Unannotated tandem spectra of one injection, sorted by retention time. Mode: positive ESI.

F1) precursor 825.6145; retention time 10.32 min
50-100% at m/z 334.165,352.175.
15-50% at m/z 306.170,353.179.
4-15% at m/z 242.154,270.151,288.162,298.140,307.171,316.153,332.151,335.169,336.170,350.159,464.302,770.551.
0-4% at m/z 207.139,260.161,261.147,272.160,278.110,295.116,304.153,314.139,317.170,325.165,333.149,337.172,445.281,446.290,486.358,656.434,718.435,768.526,821.524,823.576.

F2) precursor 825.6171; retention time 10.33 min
50-100% at m/z 334.164,352.175.
15-50% at m/z 306.169,316.154,335.165.
4-15% at m/z 270.151,288.159,290.173,332.147,353.179.
0-4% at m/z 260.163,286.140,289.143,297.137,308.186,323.155,333.150,337.169,351.159,370.174,491.400,554.009,569.434,595.449,622.402,761.625,770.563.

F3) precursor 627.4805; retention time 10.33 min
50-100% at m/z 213.075.
15-50% at m/z 193.047.
4-15% at m/z 177.080,178.093,181.050,189.058,193.088,193.122,194.121,195.068,197.076,209.083,209.162,211.057,214.077,221.045,223.097,225.083,265.196,285.008,306.279,323.213,335.112,337.232,355.070,356.077,369.351,379.188,381.245,606.625,625.269,625.502.
0-4% at m/z 167.996,194.057,349.314,625.318.

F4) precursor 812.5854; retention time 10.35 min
50-100% at m/z 254.097,366.227,426.241,538.374,752.572.
15-50% at m/z 255.087,292.116,308.232,318.170,336.185,352.167,385.239,395.288,398.803,426.308,427.248,428.364,430.240,440.266,455.253,458.203,468.290,482.330,510.295,510.378,512.358,539.368,570.398,580.417,618.439,637.496,640.435,640.454,737.518,753.553,753.616.

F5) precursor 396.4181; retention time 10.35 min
50-100% at m/z 312.323,396.417.
15-50% at m/z 313.327,394.405.
4-15% at m/z 206.099,239.095,261.246,284.303,285.311,314.334,315.334,353.224,366.172,381.316.

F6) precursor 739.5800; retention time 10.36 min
50-100% at m/z 308.149.
15-50% at m/z 290.139,309.153.
4-15% at m/z 244.132,251.091,262.146,280.156,288.123,291.146,306.131.
0-4% at m/z 205.082,216.133,234.149,272.130,289.122,307.150,310.158,321.095,366.168,436.263,567.324,682.502,719.518.

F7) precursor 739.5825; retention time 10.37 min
50-100% at m/z 308.150.
4-15% at m/z 234.148,244.136,262.142,280.154,288.123,290.141,291.140,306.134,309.152.
0-4% at m/z 216.139,251.094,278.141,281.155,324.141,326.161,630.394.

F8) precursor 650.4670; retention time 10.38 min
50-100% at m/z 647.448,648.455,650.465.
15-50% at m/z 213.073,475.300,477.320,535.324,537.337,589.444,590.442.
4-15% at m/z 194.053,195.068,206.096,207.145,211.059,286.139,301.223,350.160,351.295,352.288,369.313,378.307,423.194,424.206,429.177,453.289,474.298,476.309,478.337,504.223,505.204,536.327,587.431,588.427,590.590,635.553.

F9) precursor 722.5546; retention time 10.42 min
50-100% at m/z 251.092,308.150.
15-50% at m/z 244.135,250.142,262.143,309.153.
4-15% at m/z 203.212,218.156,219.162,234.151,241.196,245.130,248.130,264.178,270.095,280.155,290.142,294.133,306.133,313.206,326.161,327.082,327.114,331.176,340.228,393.204,411.222,452.366,461.052,520.324,554.397,579.364,604.542,608.425,719.524,720.503.

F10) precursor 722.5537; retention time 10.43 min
50-100% at m/z 262.144,308.149.
15-50% at m/z 223.094,234.158,241.201,244.134,251.092,266.138,280.158,288.123,290.132,309.151,720.519.
4-15% at m/z 188.147,217.117,235.143,247.103,250.147,265.065,287.177,292.128,305.022,306.146,312.146,327.078,357.090,375.187,382.232,393.194,417.315,484.382,495.256,549.316,604.563,719.519,722.546.

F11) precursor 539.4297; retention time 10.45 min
50-100% at m/z 282.281.
15-50% at m/z 235.169,256.261,281.301,412.402.
4-15% at m/z 177.007,178.051,203.027,233.108,283.279,286.008,310.307,311.155,355.070,357.324,371.188,380.131,537.481.

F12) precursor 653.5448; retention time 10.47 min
50-100% at m/z 262.108,264.124.
15-50% at m/z 192.140,220.095,280.118,282.133.
4-15% at m/z 190.124,216.099,218.119,225.076,234.115,236.127,265.124,544.359,546.377.
0-4% at m/z 190.086,191.089,206.121,208.129,221.098,238.116,239.091,254.135,263.110,351.302,352.280,380.321,432.244,545.361.

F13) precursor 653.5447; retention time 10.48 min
50-100% at m/z 262.108,264.122.
15-50% at m/z 220.097,265.127,280.117,282.133,544.360.
4-15% at m/z 190.121,192.138,216.101,218.118,225.074,236.127,252.124,263.110,545.359.
0-4% at m/z 193.088,193.145,220.130,234.113,238.110,238.144,254.138,266.134,281.119,283.137,351.302,432.235,651.577.

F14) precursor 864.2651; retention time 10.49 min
50-100% at m/z 299.060,355.070.
15-50% at m/z 237.081,281.050,356.070,357.066,359.027,371.102,373.080,429.085.
4-15% at m/z 223.063,224.062,225.047,238.079,239.092,266.996,285.011,286.014,287.010,341.020,343.008,360.027,361.027,375.082,415.033,430.091,431.084,445.121,503.105.
0-4% at m/z 221.085,300.059,301.056,311.095,372.104,374.090,417.030.

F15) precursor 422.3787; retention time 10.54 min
50-100% at m/z 422.374.
4-15% at m/z 287.972,337.272,338.343.
0-4% at m/z 175.113,199.958,305.217,322.249,336.265,339.343,344.087,345.156,382.403,405.966,420.098.

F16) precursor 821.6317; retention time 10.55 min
50-100% at m/z 345.218.
15-50% at m/z 305.151,317.220,346.223,389.203,761.610.
4-15% at m/z 167.993,183.134,184.082,260.124,278.123,279.130,288.172,306.155,307.143,317.187,318.229,343.200,345.382,361.206,388.251,390.214,401.993,407.218,408.291,417.271,435.284,453.296,477.287,519.327,520.333,565.413,649.484,651.511,762.600,763.621.

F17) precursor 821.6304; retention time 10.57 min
50-100% at m/z 345.218.
15-50% at m/z 305.150,389.208,435.285.
4-15% at m/z 277.166,278.167,302.130,304.209,315.203,324.147,325.194,328.742,333.155,344.201,388.251,406.317,407.252,417.273,436.283,467.803,477.300,491.354,519.350,537.364,540.414,541.359,565.413,607.503,647.504,649.476,653.440,710.449,761.596,762.609,763.604,819.594.

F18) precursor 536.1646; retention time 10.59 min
50-100% at m/z 299.063.
15-50% at m/z 281.052,282.279,300.063,301.063,344.974,415.039.
4-15% at m/z 221.083,223.063,225.041,227.020,239.096,241.101,267.002,282.050,283.027,283.048,284.032,302.059,326.968,327.967,341.018,345.976,346.977,355.066,359.024,416.035,417.036.
0-4% at m/z 208.038,226.037,285.007,325.748,328.958,360.029,361.027,534.412.

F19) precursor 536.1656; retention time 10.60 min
50-100% at m/z 299.062.
15-50% at m/z 281.051,300.062,344.977,359.030.
4-15% at m/z 207.031,221.089,223.066,225.044,281.291,282.054,282.278,283.029,299.309,301.060,302.058,326.964,327.967,341.026,345.980,346.974,415.038,416.032.
0-4% at m/z 178.999,239.095,240.224,253.047,284.032,300.306,325.992,343.015,365.164,377.195,433.040,534.337,534.513.

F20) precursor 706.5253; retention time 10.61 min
50-100% at m/z 177.088,265.179,337.235,706.526.
15-50% at m/z 193.128,338.238,359.030,409.291,425.321,497.379,550.413,594.387.
4-15% at m/z 173.131,194.124,215.141,216.112,250.140,259.085,301.054,324.141,335.205,355.062,360.032,392.287,395.295,431.097,431.215,438.289,448.343,492.332,548.399,551.407,580.396,595.396,604.465,703.502.

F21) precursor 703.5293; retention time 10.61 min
50-100% at m/z 177.091,193.121,265.180,337.237.
15-50% at m/z 266.182,355.068,425.322,550.409,594.395.
4-15% at m/z 178.095,193.171,194.119,212.137,227.028,229.211,242.084,243.207,251.235,280.156,292.002,300.053,336.222,338.249,339.256,353.261,380.209,392.283,409.296,420.271,496.275,497.386,498.382,509.212,517.545,535.336,679.477.

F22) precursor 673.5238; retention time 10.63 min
50-100% at m/z 337.234.
15-50% at m/z 177.087,193.121,265.176,338.236,497.379.
4-15% at m/z 178.089,179.109,195.107,205.120,216.048,220.108,239.096,266.178,353.262,425.320,498.387,670.539,671.489.
0-4% at m/z 194.122,215.045,249.147,259.147,263.256,311.226,333.742,341.392,344.241,354.269,427.336,443.338,502.235,560.470,571.380,633.494,637.460.

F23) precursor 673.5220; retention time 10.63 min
50-100% at m/z 177.088,265.177,337.233.
15-50% at m/z 193.121,338.239,497.382.
4-15% at m/z 177.115,178.089,194.121,266.174,267.093,367.257,425.324.
0-4% at m/z 179.096,187.148,209.153,237.168,259.091,266.212,270.187,273.182,281.208,337.171,354.267,355.262,372.320,386.237,391.336,393.222,410.304,492.463,498.393,597.297,615.459,670.423,671.501.

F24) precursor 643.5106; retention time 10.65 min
50-100% at m/z 177.088,193.120,337.235.
15-50% at m/z 265.180,338.234,497.379,498.382.
4-15% at m/z 173.081,177.159,178.096,191.106,194.125,209.148,219.211,235.166,286.115,322.246,339.241,353.262,354.268,355.240,356.253,358.310,359.327,409.243,444.369,489.373,499.383,513.267,542.750,557.465,567.318.
0-4% at m/z 354.294,410.297,455.228,621.225.

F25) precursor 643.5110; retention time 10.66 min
50-100% at m/z 177.089,193.120,337.234.
15-50% at m/z 338.241,497.382.
4-15% at m/z 177.124,178.090,194.120,265.179,353.268,355.244,498.385.
0-4% at m/z 191.171,209.154,250.158,268.197,354.268,431.770,498.276,499.391,515.396,531.226.

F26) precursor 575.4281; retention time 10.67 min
50-100% at m/z 575.432.
15-50% at m/z 463.299.
4-15% at m/z 183.053,201.165,207.170,254.180,261.157,317.323,337.158,351.165,405.343,420.167,455.878,489.310,516.430,542.489,543.403,556.537,573.502,573.524,573.613.
0-4% at m/z 450.351.

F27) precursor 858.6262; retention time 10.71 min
50-100% at m/z 311.113.
15-50% at m/z 293.099,293.176,300.066,309.094,365.157,856.596.
4-15% at m/z 201.097,221.119,227.016,235.106,248.091,249.108,266.113,267.121,284.113,287.007,301.059,312.077,312.175,334.100,345.153,347.133,351.109,355.084,373.350,378.277,385.189,391.284,409.256,423.231,467.825,620.417,705.425,798.581,855.185.

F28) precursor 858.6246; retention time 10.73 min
50-100% at m/z 311.113.
15-50% at m/z 275.089,357.064,367.176,391.285,578.694,599.520,858.615.
4-15% at m/z 255.154,265.115,266.113,272.135,284.128,293.099,293.127,294.101,303.124,308.242,309.091,310.100,313.129,335.241,362.035,371.106,383.178,393.179,421.255,424.222,511.377,522.293,564.214,619.491,777.687,778.543,801.540,855.177.

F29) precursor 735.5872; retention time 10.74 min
50-100% at m/z 391.260.
15-50% at m/z 392.262,409.273,521.391.
4-15% at m/z 179.124,251.145,253.138,279.130,297.143,317.184,410.272,493.399,539.409,577.460,578.458,608.430,623.457,624.463,625.464,651.520,652.531,731.416,732.028,732.418,733.421.
0-4% at m/z 189.095,234.110,393.262,411.279,433.319,467.195,522.399,565.283,565.344,593.385,733.518.

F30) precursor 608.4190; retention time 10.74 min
50-100% at m/z 608.416.
15-50% at m/z 285.002.
4-15% at m/z 323.878,326.859,361.355,496.286,588.442.

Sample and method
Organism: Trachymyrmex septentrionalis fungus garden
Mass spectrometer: maXis
Extract: dichloromethane/methanol
Material: fungus garden
Method: C18 reversed phase, ESI, maXis Q-TOF
Project: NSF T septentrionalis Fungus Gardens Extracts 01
